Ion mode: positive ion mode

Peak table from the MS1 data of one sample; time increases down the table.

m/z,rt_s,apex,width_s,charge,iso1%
600.551,1043,8.6e1,5,-,-
701.668,1043,8.1e1,9,-,-
528.560,1043,4.5e1,4,-,-
493.462,1043,3.5e1,4,-,-
526.536,1044,1.1e2,12,-,-
589.542,1044,1.0e2,6,-,-
463.397,1044,2.7e1,7,-,-
560.517,1044,1.0e2,5,-,-
338.351,1044,9.7e1,6,-,-
629.587,1044,8.8e1,3,-,-
512.528,1044,8.1e1,3,-,-
601.544,1044,7.9e1,3,-,-
702.678,1045,1.0e2,5,-,-
673.630,1045,9.6e1,5,-,-
506.475,1045,7.2e1,9,-,-
717.708,1045,7.2e1,7,-,-
558.509,1045,6.7e1,5,-,-
577.553,1045,1.1e2,12,-,-
566.901,1045,9.2e1,7,-,-
679.678,1045,8.1e1,7,-,-
521.486,1045,6.0e1,3,-,-
605.905,1045,3.8e1,4,-,-
671.625,1046,9.7e1,17,-,-
667.633,1046,8.2e1,4,-,-
572.518,1046,7.8e1,5,-,-
749.809,1046,3.0e1,3,-,-
479.436,1046,2.4e1,5,-,-
614.577,1047,1.1e2,5,-,-
537.898,1047,3.9e1,4,-,-
764.701,1047,2.7e1,5,-,-
704.708,1047,1.1e2,13,-,-
603.567,1047,1.1e2,4,-,-
686.658,1047,1.1e2,14,-,-
532.494,1047,7.3e1,5,-,-
571.493,1047,5.2e1,4,-,-
1074.774,1047,2.5e1,4,-,-
686.673,1048,1.0e2,6,-,-
728.693,1048,8.0e1,7,-,-
741.873,1048,3.0e1,5,-,-
625.638,1048,1.1e2,4,-,-
586.540,1048,9.1e1,11,-,-
553.563,1048,8.4e1,5,-,-
487.371,1048,5.7e1,3,-,-
149.933,1048,2.4e1,4,-,-
677.666,1049,1.1e2,14,-,-
673.638,1049,1.0e2,4,-,-
525.525,1049,7.0e1,7,-,-
740.702,1049,5.5e1,3,-,-
493.447,1049,4.3e1,6,-,-
742.488,1049,3.1e1,5,-,-
539.536,1049,8.4e1,17,-,-
716.707,1049,8.1e1,3,-,-
528.555,1049,4.7e1,6,-,-
147.938,1049,2.7e1,4,-,-
637.650,1050,1.2e2,8,-,-
362.933,1050,1.1e2,13,-,-
572.528,1050,8.3e1,4,-,-
549.522,1050,8.3e1,6,-,-
494.478,1050,5.9e1,3,-,-
625.524,1050,5.2e1,5,-,-
766.743,1050,4.6e1,4,-,-
774.786,1050,3.7e1,4,-,-
543.568,1050,3.1e1,4,-,-
801.765,1050,2.6e1,6,-,-
103.958,1050,2.2e1,4,-,-
657.612,1050,1.0e2,9,-,-
617.574,1050,1.0e2,6,-,-
629.578,1050,1.0e2,6,-,-
115.090,1050,9.9e1,31,-,-
563.536,1050,8.5e1,4,-,-
641.580,1050,7.2e1,2,-,-
710.670,1050,7.2e1,6,-,-
490.432,1050,3.4e1,6,-,-
617.585,1051,1.1e2,6,-,-
549.529,1051,8.9e1,6,-,-
906.853,1051,5.7e1,6,-,-
413.262,1051,4.8e1,5,-,-
694.701,1051,1.1e2,4,-,-
659.619,1051,1.1e2,8,-,-
560.524,1051,1.0e2,14,-,-
600.560,1051,1.0e2,6,-,-
508.495,1051,9.7e1,21,-,-
770.858,1051,9.3e1,6,-,-
557.474,1051,6.5e1,5,-,-
747.692,1051,4.9e1,6,-,-
729.713,1051,4.6e1,3,-,-
760.825,1051,3.6e1,5,-,-
491.435,1051,3.4e1,6,-,-
393.310,1052,3.8e1,5,-,-
794.764,1052,1.8e1,4,-,-
551.528,1052,9.8e1,9,-,-
559.496,1052,6.2e1,2,-,-
587.521,1052,6.0e1,3,-,-
591.564,1053,1.2e2,11,-,-
522.507,1053,1.1e2,26,-,-
534.510,1053,1.1e2,13,-,-
577.549,1053,9.8e1,10,-,-
496.493,1053,7.4e1,6,-,-
804.796,1053,1.9e1,4,-,-
601.547,1053,8.7e1,9,-,-
512.522,1053,7.6e1,10,-,-
533.489,1053,5.9e1,3,-,-
733.781,1053,2.5e1,4,-,-
675.635,1054,1.1e2,6,-,-
510.507,1054,9.6e1,4,-,-
671.631,1054,9.0e1,4,-,-
573.511,1054,7.2e1,8,-,-
338.348,1054,6.5e1,10,-,-
633.609,1054,1.2e2,6,-,-
615.557,1054,9.9e1,6,-,-
698.666,1054,8.0e1,4,-,-
639.640,1054,7.0e1,4,-,-
498.501,1054,6.0e1,7,-,-
733.672,1054,4.6e1,4,-,-
514.413,1054,2.5e1,5,-,-
767.744,1054,2.5e1,6,-,-
784.804,1054,2.2e1,4,-,-
482.478,1055,6.2e1,6,-,-
494.462,1055,4.7e1,4,-,-
748.687,1055,4.4e1,4,-,-
490.438,1055,2.7e1,4,-,-
631.599,1055,1.2e2,18,-,-
706.724,1056,9.3e1,6,-,-
732.746,1056,7.8e1,6,-,-
714.684,1056,7.4e1,6,-,-
505.474,1056,3.0e1,5,-,-
520.482,1056,6.9e1,5,-,-
732.710,1056,6.0e1,6,-,-
129.992,1056,4.5e1,11,-,-
265.974,1057,1.1e2,10,-,-
422.372,1057,2.4e1,4,-,-
524.518,1057,9.0e1,3,-,-
413.281,1057,7.0e1,8,-,-
877.867,1057,6.2e1,7,-,-
571.507,1057,4.9e1,4,-,-
567.570,1058,9.3e1,7,-,-
518.467,1058,4.9e1,5,-,-
828.816,1058,3.3e1,5,-,-
796.793,1058,2.8e1,7,-,-
781.731,1058,1.9e1,3,-,-
146.989,1058,7.1e1,7,-,-
726.676,1058,5.2e1,4,-,-
964.803,1058,2.6e1,4,-,-
673.905,1059,6.0e1,4,-,-
877.888,1059,4.8e1,5,-,-
1278.715,1059,4.2e1,7,-,-
522.505,1059,8.8e1,5,-,-
686.651,1060,1.1e2,6,-,-
673.634,1060,9.9e1,9,-,-
758.751,1060,5.2e1,4,-,-
510.511,1060,8.0e1,3,-,-
508.482,1060,6.4e1,2,-,-
741.889,1060,6.1e1,4,-,-
535.516,1060,5.6e1,5,-,-
746.722,1060,5.1e1,5,-,-
129.995,1060,3.0e1,4,-,-
679.756,1060,2.9e1,4,-,-
782.732,1060,2.8e1,5,-,-
1247.811,1060,2.3e1,8,-,-
652.658,1061,1.2e2,4,-,-
1178.796,1061,1.2e2,9,-,-
619.605,1061,1.1e2,9,-,-
708.722,1061,6.4e1,4,-,-
567.897,1061,4.0e1,9,-,-
672.644,1061,1.2e2,6,-,-
526.542,1061,9.8e1,4,-,-
613.554,1061,7.3e1,3,-,-
1076.834,1061,3.4e1,3,-,-
1353.724,1061,2.8e1,4,-,-
704.711,1062,1.1e2,4,-,-
265.974,1062,1.0e2,4,-,-
698.669,1062,7.9e1,4,-,-
671.626,1062,7.5e1,3,-,-
539.530,1062,7.3e1,6,-,-
146.985,1062,7.3e1,7,-,-
605.906,1062,5.5e1,6,-,-
711.687,1062,4.1e1,4,-,-
661.636,1062,1.1e2,3,-,-
659.620,1062,1.1e2,5,-,-
700.667,1062,9.7e1,8,-,-
401.950,1062,3.9e1,4,-,-
483.480,1062,2.9e1,4,-,-
642.601,1063,1.0e2,8,-,-
656.612,1063,1.0e2,7,-,-
629.592,1063,8.9e1,4,-,-
532.474,1063,6.7e1,6,-,-
740.718,1063,4.5e1,5,-,-
690.686,1063,1.2e2,9,-,-
665.656,1063,1.2e2,8,-,-
563.536,1063,1.0e2,12,-,-
565.553,1063,1.0e2,9,-,-
615.567,1063,8.4e1,6,-,-
702.688,1063,7.6e1,7,-,-
587.535,1063,7.6e1,6,-,-
693.682,1063,6.5e1,7,-,-
809.884,1063,6.4e1,4,-,-
748.760,1063,4.2e1,5,-,-
481.434,1063,2.4e1,5,-,-
548.520,1064,1.1e2,9,-,-
577.546,1064,1.0e2,6,-,-
